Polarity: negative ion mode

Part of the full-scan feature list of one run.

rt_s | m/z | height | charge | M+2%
539 | 168.833 | 1.0e1 | - | -
539 | 159.873 | 1.0e1 | - | -
541 | 117.928 | 2.2e1 | - | -
541 | 136.887 | 7.3e0 | - | -
541 | 143.986 | 6.1e0 | - | -
542 | 205.833 | 1.1e1 | - | -
542 | 103.922 | 1.1e1 | - | -
542 | 123.896 | 6.1e0 | - | -
543 | 160.846 | 2.1e1 | - | -
543 | 160.901 | 8.1e0 | - | -
543 | 141.867 | 1.2e1 | - | -
544 | 183.013 | 1.7e1 | - | -
544 | 162.839 | 1.4e1 | - | -
544 | 153.869 | 8.1e0 | - | -
545 | 137.010 | 3.3e1 | - | -
545 | 100.933 | 1.6e1 | - | -
545 | 511.067 | 1.2e1 | - | -
545 | 125.928 | 1.0e1 | - | -
545 | 157.866 | 8.1e0 | - | -
546 | 125.873 | 3.4e1 | - | -
546 | 172.830 | 1.4e1 | - | -
546 | 122.893 | 6.8e0 | - | -
547 | 136.894 | 1.2e1 | - | -
547 | 144.925 | 1.3e1 | - | -
548 | 195.806 | 1.1e1 | - | -
549 | 123.903 | 5.7e0 | - | -
550 | 676.005 | 7.1e0 | - | -
551 | 145.929 | 1.2e1 | - | -
551 | 153.871 | 8.6e0 | - | -
551 | 135.896 | 7.1e0 | - | -
551 | 180.859 | 6.1e0 | - | -
551 | 122.888 | 5.1e0 | - | -
551 | 157.862 | 1.0e1 | - | -
552 | 103.918 | 1.3e1 | - | -
553 | 531.084 | 2.9e1 | - | -
553 | 134.896 | 1.8e1 | - | -
553 | 657.018 | 8.1e0 | - | -
554 | 136.890 | 8.1e0 | - | -
554 | 134.986 | 1.2e1 | - | -
554 | 141.875 | 7.8e0 | - | -
